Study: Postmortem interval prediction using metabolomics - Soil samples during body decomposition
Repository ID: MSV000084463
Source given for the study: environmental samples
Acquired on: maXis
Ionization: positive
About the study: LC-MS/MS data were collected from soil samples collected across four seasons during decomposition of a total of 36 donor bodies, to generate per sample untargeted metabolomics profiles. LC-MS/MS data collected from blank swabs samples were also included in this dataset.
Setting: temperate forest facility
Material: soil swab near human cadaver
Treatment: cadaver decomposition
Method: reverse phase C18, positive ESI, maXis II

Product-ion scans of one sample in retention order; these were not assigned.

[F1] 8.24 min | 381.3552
strong (>30%): 98.9839 381.3608
medium (5-30%): 116.9970 145.1078 171.1205 189.1631 199.1520 235.2203 241.1993 255.2135 261.2514 273.1470 287.2700 291.2841

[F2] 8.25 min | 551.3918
strong (>30%): 549.3512 549.3808 551.3939
medium (5-30%): 117.0952 193.1241 197.0796 211.1043 229.1456 239.2323 241.1726 273.1426 277.2199 548.4015 549.4172

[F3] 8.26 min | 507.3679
strong (>30%): 507.3682
medium (5-30%): 133.0822 165.0807 183.1021 189.1278 208.1151 226.1068 229.1654 303.2417 312.3015 493.3956 505.3252 505.3468 505.3912

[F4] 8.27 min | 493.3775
strong (>30%): 493.3844
medium (5-30%): 95.0833 107.0836 109.1042 119.0829 155.0949 155.1140 167.0666 235.1276 253.1519 383.2736 475.3835 491.3470 491.3820

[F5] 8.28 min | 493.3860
strong (>30%): 493.3932
medium (5-30%): 93.0739 109.1040 123.1161 127.1186 143.1144 177.1122 215.1211 235.1344 258.2014 419.3557 475.3790 491.2505 491.3746

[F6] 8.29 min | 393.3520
strong (>30%): 91.0571 98.1047 119.0838 139.1539 145.1033 151.1212 185.1385 235.1805 239.2411 241.1821 250.2587 253.1861 277.2872 377.3448

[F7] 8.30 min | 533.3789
strong (>30%): 533.3791
medium (5-30%): 195.1028
weak (<5%): 109.0993 149.0642 196.0919 229.1272 229.1514 251.1250 273.1911 339.2947 340.3012 365.0492 531.3835 531.4205

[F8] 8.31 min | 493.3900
strong (>30%): 493.3900
medium (5-30%): 95.0905 107.0850 133.0628 199.1372 213.1468 218.1279 266.2787 383.3376 401.3399 446.3058 475.3798 476.3791 491.3640

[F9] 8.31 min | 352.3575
strong (>30%): 352.3527
medium (5-30%): 88.1149 149.1107 185.0780 185.1232 211.0757 222.0624 253.1502 268.2631 269.1778 309.2459 313.2872 334.3171 335.3248

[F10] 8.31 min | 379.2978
strong (>30%): 98.9838
medium (5-30%): 93.0682 99.0912 163.1469 177.1600 195.1191 239.1477 247.1355 259.1183 345.2160 362.2831 377.2480 377.3242

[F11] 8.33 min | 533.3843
strong (>30%): 533.3804
medium (5-30%): 183.1357 195.0934 248.2517 277.2157 339.3004 531.3869
weak (<5%): 143.1045 172.1267 229.0597 259.1837 277.1477 491.3685 519.3524

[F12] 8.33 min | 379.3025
strong (>30%): 98.9855 377.2921
medium (5-30%): 99.0288 149.0987 195.1699 233.1537 239.1240 257.1517 270.2551 283.2667 297.2601 363.3022 377.2344 377.3248

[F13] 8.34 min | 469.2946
strong (>30%): 469.2938
medium (5-30%): 95.0845 109.1011 183.0103 215.1388 275.2173 279.1921 409.3342 413.3826 451.3937 452.2880 455.3767 466.4057 467.3546

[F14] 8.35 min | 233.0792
strong (>30%): 233.0795
medium (5-30%): 214.1158

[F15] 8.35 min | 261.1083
strong (>30%): 261.1097
weak (<5%): 258.7943

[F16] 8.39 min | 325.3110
strong (>30%): 97.0690 171.1392 175.1409 181.1505 199.1714 201.1708 245.2176 252.1611 267.2042 269.1980 281.1657 289.2010 303.2919 323.3401

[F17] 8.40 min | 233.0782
strong (>30%): 233.0806
medium (5-30%): 159.0654 189.1239

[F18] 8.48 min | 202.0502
strong (>30%): 202.0492
medium (5-30%): 105.0577 123.0814

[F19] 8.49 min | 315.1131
strong (>30%): 149.0624
medium (5-30%): 105.0386 105.0676 147.9275 149.0237 150.0622 242.1572 254.2474 271.2040 277.2234 279.2223 281.1394 313.3453
weak (<5%): 223.1458

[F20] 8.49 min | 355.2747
strong (>30%): 177.0726 326.3269 353.2825

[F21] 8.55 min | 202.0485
strong (>30%): 202.0502
medium (5-30%): 165.1305

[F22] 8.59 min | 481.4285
strong (>30%): 481.4228
medium (5-30%): 97.1068 125.0981 129.0540 133.0805 165.0952 183.1293 183.1506 201.1002 205.2058 265.2005 463.4099 465.3845 479.3726

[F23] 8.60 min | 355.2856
strong (>30%): 355.2850
medium (5-30%): 222.0519 236.8182 240.0634 262.2243 288.9289 295.2099 297.2892 335.2775 353.2678

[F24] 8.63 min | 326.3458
strong (>30%): 99.0469 102.0951 109.1018 185.1227 228.2224 256.2583 279.1844 291.1980 293.1974 307.1584 307.2561
medium (5-30%): 131.0716

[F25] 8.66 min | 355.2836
strong (>30%): 137.1200 258.2725 261.2079 284.2940 297.2911 302.2539 313.2245 313.3167 319.0396 353.2656 353.3161
medium (5-30%): 187.0600 217.1388 335.6819

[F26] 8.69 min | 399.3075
strong (>30%): 399.3098
medium (5-30%): 147.1007 164.1510 175.1416 199.1117 263.2628 299.2109 353.2996 379.3117 380.2821 380.3497 381.3261 383.2939

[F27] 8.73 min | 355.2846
strong (>30%): 355.2862
medium (5-30%): 122.0987 207.1065 222.0502 284.2986 299.2787 321.2393 331.3079 349.3090 353.2816 353.3624
weak (<5%): 249.0444 260.3203

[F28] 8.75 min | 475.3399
strong (>30%): 149.0614 309.2833
medium (5-30%): 105.0368 132.1012 137.1290 139.0196 172.1368 271.1596 310.2878 361.2418 445.3352 472.2236 473.3085 473.3584

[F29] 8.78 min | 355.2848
strong (>30%): 355.2803
medium (5-30%): 139.1433 159.1168 161.1229 167.1456 179.1464 187.1560 209.1593 218.1617 222.0432 230.1335 241.2056 353.2333 353.2791

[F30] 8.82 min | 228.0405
strong (>30%): 228.0442
medium (5-30%): 98.9605 99.0798 109.1072 149.0594 191.1182

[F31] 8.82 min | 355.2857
strong (>30%): 355.2818
medium (5-30%): 109.1042 173.0919 181.2042 264.2540 277.2082 280.2426 299.2649 308.2379 331.2700 353.2327 353.2627

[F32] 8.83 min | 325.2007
strong (>30%): 131.0864 149.1342 191.1003 201.1583 215.0880 242.1101 249.1479 279.8583 280.8333 307.1419 309.2000 323.1009 323.3260
medium (5-30%): 187.1351

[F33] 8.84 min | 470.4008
strong (>30%): 429.3725 430.3743
medium (5-30%): 97.0624 147.1250 222.1094 229.1473 288.1652 357.3115 393.3242 411.3633 412.3497 430.3174 431.3969 450.4159

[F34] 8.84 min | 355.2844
strong (>30%): 355.2824
medium (5-30%): 113.1335 193.1552 235.1690 245.2127 335.0836 335.2316 335.2712 349.6616 353.2273 353.2713 353.3087
weak (<5%): 197.1431 353.3515

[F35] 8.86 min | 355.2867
strong (>30%): 355.2863
medium (5-30%): 87.0282 95.0919 138.0814 149.1162 161.1245 222.0359 281.1599 312.3175 332.3056 353.2636

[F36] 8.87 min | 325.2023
strong (>30%): 209.1586 280.0411 282.1358 308.2222 323.2792

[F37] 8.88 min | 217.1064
strong (>30%): 217.1075
weak (<5%): 79.8702

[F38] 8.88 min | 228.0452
strong (>30%): 228.0420
medium (5-30%): 191.1224 201.0749 209.1540 211.0993

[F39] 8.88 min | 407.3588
strong (>30%): 203.1842 407.3623
medium (5-30%): 111.1123 119.0846 141.1300 147.1202 200.0715 204.1810 251.2494 256.2022 265.1441 271.2454 325.2438 378.2747

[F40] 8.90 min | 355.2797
strong (>30%): 355.2817
medium (5-30%): 167.0939 191.1855 222.0547 313.2506 353.3029

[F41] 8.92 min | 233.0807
strong (>30%): 233.0772
medium (5-30%): 103.0585

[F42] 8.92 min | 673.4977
strong (>30%): 673.5027
medium (5-30%): 317.2141 335.2182 377.3158 671.4463 671.4950
weak (<5%): 175.1264 189.1349 213.1594 234.0789 260.1930 269.1762 616.5309 670.5721

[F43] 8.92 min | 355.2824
strong (>30%): 355.2792
medium (5-30%): 175.1510 222.0461 237.1815 244.2250 313.2604 353.3065

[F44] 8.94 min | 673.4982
strong (>30%): 671.4893
medium (5-30%): 107.0918 157.0979 177.0982 265.2561 296.2327 319.2348 335.2269 378.2800 417.2220 488.4508 639.4235 670.5095 670.5389

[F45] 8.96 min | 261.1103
strong (>30%): 256.3570 258.9655

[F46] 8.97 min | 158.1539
strong (>30%): 86.1014

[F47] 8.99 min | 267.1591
strong (>30%): 239.1463 250.1336

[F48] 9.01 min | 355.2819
strong (>30%): 355.2796
medium (5-30%): 167.1405 168.0641 201.1586 222.0430 252.2287 263.2510 310.3106 353.2835
weak (<5%): 263.0408 312.2321

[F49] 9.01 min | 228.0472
strong (>30%): 109.0970 121.1005 125.0932 126.0912 127.1113 149.0616 209.1438

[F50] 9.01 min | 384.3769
strong (>30%): 125.0985 147.1159 163.1073 175.1450 179.1054 191.1395 193.1929 235.2238 257.1929 291.1925 328.2194 338.3020 338.3599 339.3404

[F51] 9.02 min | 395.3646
strong (>30%): 393.3133 395.3641
medium (5-30%): 109.0975 133.0796 133.0986 145.1061 157.1149 184.1226 195.0898 202.1684 219.2210 238.1056 275.2749 301.3048

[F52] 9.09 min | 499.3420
strong (>30%): 499.3421
medium (5-30%): 171.1050 185.1267 245.2223 269.1236 297.2505 310.2167 313.3172 321.3265 419.3433 454.3885 465.3423 493.4334 496.3962

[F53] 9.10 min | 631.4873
strong (>30%): 631.4869
medium (5-30%): 163.0795 189.1292 262.1375 281.2538 316.2954 339.2941 348.2199 439.3571 593.5044 610.4911 615.3687 615.4993 629.4631

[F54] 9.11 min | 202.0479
strong (>30%): 202.0484
medium (5-30%): 156.1311 187.1448

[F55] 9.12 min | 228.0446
strong (>30%): 93.0723 116.1124 139.1009 167.1361 191.0992 191.1377 209.1309 211.1226

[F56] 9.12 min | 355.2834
strong (>30%): 355.2805
medium (5-30%): 111.1117 133.1070 223.0470 281.2393 293.2668 295.2161 337.2894 343.7253 353.2626
weak (<5%): 351.7903

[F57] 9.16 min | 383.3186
strong (>30%): 97.1084 105.0732 135.1103 147.1235 163.1113 163.1497 205.1935 207.1698 218.1978 229.1958 230.1914 231.2161 248.2459 365.2112

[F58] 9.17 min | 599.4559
strong (>30%): 317.1735 411.3586
medium (5-30%): 135.1164 235.2136 277.1761 295.1733 295.2001 317.1299 318.1874 319.1970 412.3643 563.4636 597.4482 599.4613

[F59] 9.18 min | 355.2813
strong (>30%): 99.0784 214.1364 247.2485 251.2266 256.2658 291.1982 311.2723 353.2000
medium (5-30%): 83.0860

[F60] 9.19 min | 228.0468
strong (>30%): 135.0546 164.1224 209.1572 228.0461
medium (5-30%): 127.1079 137.9279 171.1007 210.1448 214.9606

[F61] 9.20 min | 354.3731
strong (>30%): 354.3751
medium (5-30%): 95.0766 234.0106 242.2265 254.1468 279.2332 298.3124 335.0297 352.1969
weak (<5%): 270.2730

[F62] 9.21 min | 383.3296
strong (>30%): 383.3312
medium (5-30%): 97.0713 149.0533 157.0948 163.1396 177.1691 366.0994 367.2184 374.0137 374.8274 381.2475 381.3510 381.3965

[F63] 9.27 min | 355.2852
strong (>30%): 191.0828 222.0581 279.2332 285.1916 295.2009 351.1556 353.2200 353.3251

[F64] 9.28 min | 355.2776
strong (>30%): 88.0694 101.0447 105.0672 171.0738 222.0611 313.1952 353.2061 353.3132

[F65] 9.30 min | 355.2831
strong (>30%): 355.2859
medium (5-30%): 121.0974 149.1378 268.1641 279.2223 279.2358 353.1953 353.2696 353.3574
weak (<5%): 128.9666

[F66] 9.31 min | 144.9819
strong (>30%): 121.9661
medium (5-30%): 86.0243 100.1161 103.9579

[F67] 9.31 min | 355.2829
strong (>30%): 355.2860
medium (5-30%): 165.1628 173.1213 196.1010 321.2427 353.1482 353.2599 353.3534
weak (<5%): 289.2672

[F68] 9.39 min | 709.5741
strong (>30%): 227.2024 228.2082 365.1320
medium (5-30%): 183.1646 236.1496 237.2309 255.2264 283.2750 311.2896 366.1454 367.1335 473.3637 665.5010 707.5342

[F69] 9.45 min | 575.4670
strong (>30%): 575.4696
medium (5-30%): 95.0886 97.0985 151.1095 161.1074 199.1490 261.1096 263.1450 265.2546 313.2527 314.2779 319.2216 338.1079 557.4409

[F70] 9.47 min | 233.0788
strong (>30%): 167.0047 182.2181

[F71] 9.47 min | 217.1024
strong (>30%): 217.1037
medium (5-30%): 161.8674 189.0966
weak (<5%): 202.1095

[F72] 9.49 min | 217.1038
strong (>30%): 159.0938 188.1067

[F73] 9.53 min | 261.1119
strong (>30%): 261.1116
medium (5-30%): 178.1038 207.0565

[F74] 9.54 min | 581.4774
strong (>30%): 581.4777
medium (5-30%): 95.0839 229.2029 281.2671 297.2502 300.2552 326.2581 333.2485 435.3332 579.2729 579.4564
weak (<5%): 115.0647 276.2622 327.1035

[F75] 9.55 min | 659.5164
strong (>30%): 657.5074 659.5182
medium (5-30%): 255.2336 283.2727 375.2473 446.2742
weak (<5%): 227.1916 233.0625 284.2640 293.2135 321.2367 361.2926 412.3498 621.5282

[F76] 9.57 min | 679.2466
strong (>30%): 337.1062 365.1382
medium (5-30%): 225.1984 233.1856 236.1548 338.1044 366.1387 677.4861 677.5306
weak (<5%): 179.1811 389.3075 439.1959 676.4674 676.5164

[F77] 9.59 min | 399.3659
strong (>30%): 399.3687
medium (5-30%): 119.0843 123.0893 156.1435 163.1425 164.1205 164.1426 173.1162 189.0511 203.1479 229.1515 301.2460 379.2436 397.2812

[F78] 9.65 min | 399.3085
strong (>30%): 399.3112
medium (5-30%): 107.0797 145.0706 205.1891 300.1610 313.2828 362.2692 397.2745

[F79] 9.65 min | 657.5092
strong (>30%): 657.5050
medium (5-30%): 171.1225 183.1281 211.1386 274.2242 279.2365 319.1863 319.2264 320.2346 339.2689 367.3242 383.3332 655.5023 655.5573

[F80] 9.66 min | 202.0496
strong (>30%): 87.0282 179.9860

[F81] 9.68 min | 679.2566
strong (>30%): 337.1064 365.1349
medium (5-30%): 227.1967 338.0935 338.1168 365.0641 366.0977 366.1348
weak (<5%): 179.1016 336.9874 411.3567 421.2654 676.6268 677.5244

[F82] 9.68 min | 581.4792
strong (>30%): 581.4808
medium (5-30%): 262.2460 267.1457 285.2061 562.5270 563.5300 579.3574 579.4714
weak (<5%): 229.2016 249.1359 338.1032 353.2207 568.4950 578.4636

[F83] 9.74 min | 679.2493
strong (>30%): 337.1061 365.1393
medium (5-30%): 338.1073 339.1181 366.1394 677.5489
weak (<5%): 149.0991 227.2039 336.9478 337.0236 338.0843 367.1098 617.5218 676.5345

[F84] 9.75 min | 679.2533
strong (>30%): 337.1071 365.1357
medium (5-30%): 338.1098 365.0773 366.1448 677.5276
weak (<5%): 117.0902 165.1084 255.2381 309.2669 338.0747 561.4091 676.5439 677.4443

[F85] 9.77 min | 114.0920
strong (>30%): 114.0921
medium (5-30%): 113.0751 114.0756

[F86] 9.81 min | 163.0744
strong (>30%): 103.0512

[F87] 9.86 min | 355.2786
strong (>30%): 355.2819
medium (5-30%): 223.0513 261.2211 311.1704 353.2281 353.2729
weak (<5%): 169.1181 169.9763

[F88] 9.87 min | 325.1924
strong (>30%): 325.1880
medium (5-30%): 165.0682 168.1016 273.2638 284.9015

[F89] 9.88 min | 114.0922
strong (>30%): 114.0929

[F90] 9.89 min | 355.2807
strong (>30%): 355.2830
medium (5-30%): 177.0887 223.0425 269.2065 353.2748
weak (<5%): 233.1959 292.7968 353.1879 353.3158

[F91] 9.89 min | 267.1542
strong (>30%): 267.1552
medium (5-30%): 231.1366 251.1527
